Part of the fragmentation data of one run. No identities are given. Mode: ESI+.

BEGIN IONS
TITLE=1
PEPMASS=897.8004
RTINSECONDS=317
86.0986 15
129.1017 44
136.0767 21
166.0848 4
201.1224 5
260.1440 10
535.7791 12
536.2761 6
603.3112 7
603.8236 5
607.3304 7
607.8362 9
617.3078 8
673.8552 8
758.3473 5
804.7716 5
859.3964 13
859.9500 6
860.3997 10
860.4601 5
897.7995 100
END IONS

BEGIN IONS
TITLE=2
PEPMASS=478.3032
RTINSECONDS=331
130.0872 4
140.0790 4
154.1575 20
206.1269 6
208.1436 28
223.1542 4
226.1557 7
252.1341 34
253.1335 5
291.2172 10
337.2234 100
338.2260 16
339.2354 6
347.2075 5
365.2213 12
407.3019 18
450.3067 49
451.3105 16
478.3021 7
END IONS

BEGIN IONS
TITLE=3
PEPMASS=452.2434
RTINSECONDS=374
280.2640 100
281.2667 20
452.2441 23
END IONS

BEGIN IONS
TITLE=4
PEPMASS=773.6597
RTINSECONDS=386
129.1020 12
184.0732 11
283.1593 15
289.1763 27
301.1716 34
302.1713 8
319.1798 16
320.1803 4
509.3480 9
527.3622 100
528.3666 39
529.3695 7
735.8902 7
736.3852 5
773.6550 5
END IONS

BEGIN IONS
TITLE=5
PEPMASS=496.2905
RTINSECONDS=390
169.0726 37
184.0735 10
195.0766 41
196.0826 24
214.0937 7
217.0581 100
218.0623 24
219.0651 5
235.0671 6
476.3180 4
END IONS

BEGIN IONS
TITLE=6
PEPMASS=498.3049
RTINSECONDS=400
95.0831 5
120.9669 7
133.0976 5
137.1307 4
164.0023 4
169.0715 12
195.0744 8
196.0860 8
217.0568 100
218.0609 12
337.2733 15
361.2666 5
457.2322 8
498.3086 4
END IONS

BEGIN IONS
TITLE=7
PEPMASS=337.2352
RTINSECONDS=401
109.0742 7
110.0828 9
124.0987 8
151.1219 9
152.1064 5
165.1381 27
193.1326 76
194.1406 10
196.2040 5
211.1443 51
223.2164 100
224.2187 13
291.2818 10
319.2772 56
320.2871 16
END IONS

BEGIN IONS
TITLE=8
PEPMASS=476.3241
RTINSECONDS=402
109.1035 5
133.1013 5
169.0720 54
170.0738 4
195.0750 24
196.0827 100
197.0849 10
263.2372 4
337.2733 11
END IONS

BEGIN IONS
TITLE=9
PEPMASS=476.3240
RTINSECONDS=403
169.0725 43
195.0755 36
196.0831 100
197.0872 9
END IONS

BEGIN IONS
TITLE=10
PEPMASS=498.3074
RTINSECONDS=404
121.1025 4
131.0853 9
145.0998 5
169.0714 5
184.0758 6
195.0749 8
196.0832 21
217.0576 100
218.0642 20
303.2351 10
END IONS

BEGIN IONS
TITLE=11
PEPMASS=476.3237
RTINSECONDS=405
169.0718 43
195.0752 44
196.0825 100
197.0857 8
337.2743 5
END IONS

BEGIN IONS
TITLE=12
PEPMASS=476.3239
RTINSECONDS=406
169.0719 37
195.0751 31
196.0829 100
197.0848 10
337.2741 8
END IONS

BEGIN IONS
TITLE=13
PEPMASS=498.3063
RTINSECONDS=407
131.0850 6
196.0810 8
217.0568 100
218.0606 18
330.2775 5
361.2722 15
457.2348 18
458.2393 4
END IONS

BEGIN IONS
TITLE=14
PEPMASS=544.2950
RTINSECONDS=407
146.9817 6
184.0730 19
217.0573 100
218.0592 9
483.2458 15
484.2551 6
485.2029 13
486.2118 5
542.3409 5
END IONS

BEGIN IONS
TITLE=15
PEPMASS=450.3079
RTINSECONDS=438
169.0718 10
180.0506 4
195.0752 100
196.0822 28
320.2717 8
338.2814 9
450.3079 5
END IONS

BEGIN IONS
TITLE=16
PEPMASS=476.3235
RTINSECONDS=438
104.1074 4
169.0718 37
170.0747 4
180.0507 5
184.0715 10
195.0752 100
196.0819 91
197.0828 11
240.0982 4
346.2852 9
364.3000 7
476.3233 6
END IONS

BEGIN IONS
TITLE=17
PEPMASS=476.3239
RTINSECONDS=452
169.0721 12
195.0751 100
196.0808 29
346.2855 5
364.2963 5
476.3244 5
END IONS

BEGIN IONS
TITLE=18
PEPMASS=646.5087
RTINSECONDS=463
343.2232 14
345.2382 100
346.2407 19
347.2321 6
348.2527 5
END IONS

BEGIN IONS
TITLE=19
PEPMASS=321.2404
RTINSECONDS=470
319.3114 7
321.2419 100
END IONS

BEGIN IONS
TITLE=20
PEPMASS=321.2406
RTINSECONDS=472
319.3105 5
321.2404 100
END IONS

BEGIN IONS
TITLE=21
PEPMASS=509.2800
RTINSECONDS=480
104.1088 7
184.0759 5
453.2168 14
509.2819 100
END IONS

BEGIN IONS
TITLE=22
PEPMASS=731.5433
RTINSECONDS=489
184.0728 100
339.2892 8
376.2854 15
377.2656 58
378.2699 16
END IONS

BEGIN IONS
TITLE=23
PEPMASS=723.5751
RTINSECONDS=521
367.2820 43
368.2851 9
369.2957 8
379.2823 100
380.2858 20
END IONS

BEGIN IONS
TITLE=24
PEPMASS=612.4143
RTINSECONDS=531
301.2114 3
612.4150 100
END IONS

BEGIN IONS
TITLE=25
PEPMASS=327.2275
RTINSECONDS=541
95.0876 5
107.0855 7
149.1358 6
150.1367 5
153.1272 5
284.2963 18
327.2271 100
END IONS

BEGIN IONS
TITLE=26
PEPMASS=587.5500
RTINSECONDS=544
305.2434 4
327.2294 5
587.5478 100
END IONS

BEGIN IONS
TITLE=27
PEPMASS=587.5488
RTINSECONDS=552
315.2259 58
584.5553 11
585.5486 5
587.5494 100
END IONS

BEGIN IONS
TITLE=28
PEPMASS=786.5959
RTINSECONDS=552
146.9828 4
184.0732 100
185.0774 7
605.5494 18
783.5971 5
786.5958 11
END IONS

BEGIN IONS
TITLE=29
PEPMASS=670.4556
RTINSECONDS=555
184.0759 4
670.4567 100
END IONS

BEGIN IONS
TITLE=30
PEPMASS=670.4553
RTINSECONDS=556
670.4557 100
END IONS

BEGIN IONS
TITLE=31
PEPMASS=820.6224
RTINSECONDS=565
146.9820 7
184.0736 100
185.0768 5
707.4936 8
758.5086 8
759.5283 11
760.5302 6
766.5711 15
767.5788 4
817.5950 6
818.5887 10
820.6226 13
END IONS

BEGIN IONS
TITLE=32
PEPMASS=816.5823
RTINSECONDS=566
146.9828 16
184.0736 100
185.0766 5
207.9995 8
631.5684 6
757.5211 13
758.5162 9
759.5320 11
816.5886 12
END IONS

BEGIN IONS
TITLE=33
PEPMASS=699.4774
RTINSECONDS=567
563.4990 5
699.4797 100
END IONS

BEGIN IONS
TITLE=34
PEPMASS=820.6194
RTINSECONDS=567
86.0960 5
125.0009 5
146.9843 11
184.0739 100
185.0773 9
235.0844 5
635.5411 6
707.5073 11
758.5226 13
759.5299 14
760.5281 9
818.6037 12
820.6284 9
END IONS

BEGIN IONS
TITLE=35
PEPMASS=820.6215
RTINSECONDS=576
146.9798 5
184.0733 100
185.0731 5
235.0819 8
707.5006 10
758.5192 8
759.5239 8
760.5264 7
766.5737 14
767.5949 5
818.5903 14
820.6179 10
END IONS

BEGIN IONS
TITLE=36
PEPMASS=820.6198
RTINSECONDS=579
146.9813 24
184.0736 100
185.0737 7
235.0834 5
261.1081 4
635.5464 4
707.5123 6
758.5193 6
759.5385 15
760.5384 6
766.5837 8
817.5947 6
818.5947 8
820.6137 5
END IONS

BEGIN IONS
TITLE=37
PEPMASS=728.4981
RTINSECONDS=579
184.0739 59
337.2728 7
339.2892 30
340.2885 5
589.5464 6
590.5555 5
728.4946 100
END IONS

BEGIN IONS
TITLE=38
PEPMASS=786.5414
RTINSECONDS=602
95.0857 7
146.9818 9
174.9564 6
184.0728 100
185.0775 6
195.0038 10
605.5524 18
733.5180 7
786.5385 76
END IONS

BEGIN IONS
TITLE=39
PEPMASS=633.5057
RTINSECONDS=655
158.9640 8
226.9506 11
631.4907 100
633.5056 74
END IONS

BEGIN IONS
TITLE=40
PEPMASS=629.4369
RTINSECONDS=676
158.9625 9
321.2412 4
561.4490 100
562.4493 33
563.4543 5
END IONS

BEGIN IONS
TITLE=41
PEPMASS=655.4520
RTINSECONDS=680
321.2415 7
587.4642 100
588.4695 47
589.4721 11
END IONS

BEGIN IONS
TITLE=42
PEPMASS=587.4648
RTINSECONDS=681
216.9240 5
587.4651 100
END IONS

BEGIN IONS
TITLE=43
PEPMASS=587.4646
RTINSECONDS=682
200.9511 5
216.9196 10
226.9483 9
587.4646 100
END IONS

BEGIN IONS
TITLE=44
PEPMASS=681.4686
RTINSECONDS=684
613.4820 100
614.4818 53
615.4891 12
678.4778 7
END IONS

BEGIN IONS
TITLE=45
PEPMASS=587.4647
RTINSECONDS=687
216.9230 10
226.9490 5
285.2473 5
530.3950 5
585.4501 100
587.4631 80
END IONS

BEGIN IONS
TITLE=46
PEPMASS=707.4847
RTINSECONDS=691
200.9522 15
226.9511 8
336.9288 8
575.4563 7
639.4962 100
640.4980 44
641.4980 11
705.5009 6
END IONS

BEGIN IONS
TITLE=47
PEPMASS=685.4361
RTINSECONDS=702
685.4357 100
END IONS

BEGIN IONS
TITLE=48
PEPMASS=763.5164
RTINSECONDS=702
101.0714 100
146.9834 6
158.9645 12
216.9219 5
226.9520 21
627.5028 12
707.4913 9
END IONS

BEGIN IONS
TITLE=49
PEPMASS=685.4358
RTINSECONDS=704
685.4355 100
END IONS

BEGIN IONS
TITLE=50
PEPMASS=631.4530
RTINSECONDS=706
90.9769 9
158.9629 7
226.9496 10
563.4644 100
564.4684 30
565.4749 7
END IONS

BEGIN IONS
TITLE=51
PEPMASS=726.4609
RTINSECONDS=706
589.4809 10
590.4841 4
685.4359 100
686.4385 54
687.4423 13
END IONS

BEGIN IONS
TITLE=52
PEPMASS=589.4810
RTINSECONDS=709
310.3076 6
587.5525 25
589.4803 100
END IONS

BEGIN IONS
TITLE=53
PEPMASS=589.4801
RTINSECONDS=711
310.3094 6
327.3361 2
587.5486 12
589.4797 100
END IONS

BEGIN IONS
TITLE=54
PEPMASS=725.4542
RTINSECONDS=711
589.4802 100
590.4854 46
591.4828 6
685.4328 18
686.4415 10
END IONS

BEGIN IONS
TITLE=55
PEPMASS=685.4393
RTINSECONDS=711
615.4955 100
616.4997 40
617.5059 14
685.4345 50
END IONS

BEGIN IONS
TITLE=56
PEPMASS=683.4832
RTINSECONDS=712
90.9776 5
615.4959 100
616.5003 50
617.5026 10
END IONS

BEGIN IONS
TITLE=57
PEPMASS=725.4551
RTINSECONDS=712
90.9774 6
589.4800 100
590.4855 41
591.4894 6
685.4372 53
686.4440 21
687.4420 6
END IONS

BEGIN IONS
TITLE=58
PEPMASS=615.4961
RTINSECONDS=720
613.3344 4
615.4979 100
END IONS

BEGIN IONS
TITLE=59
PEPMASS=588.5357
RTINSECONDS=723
587.5481 34
588.5368 100
END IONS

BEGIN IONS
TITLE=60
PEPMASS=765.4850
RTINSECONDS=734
90.9780 7
158.9649 8
184.0741 10
226.9512 19
629.5114 100
630.5131 43
694.5444 6
707.5035 7
763.5187 5
END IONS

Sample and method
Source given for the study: food metagenome
MS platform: maXis
Method: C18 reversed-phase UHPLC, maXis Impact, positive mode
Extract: ethanol
Material: beef
Title: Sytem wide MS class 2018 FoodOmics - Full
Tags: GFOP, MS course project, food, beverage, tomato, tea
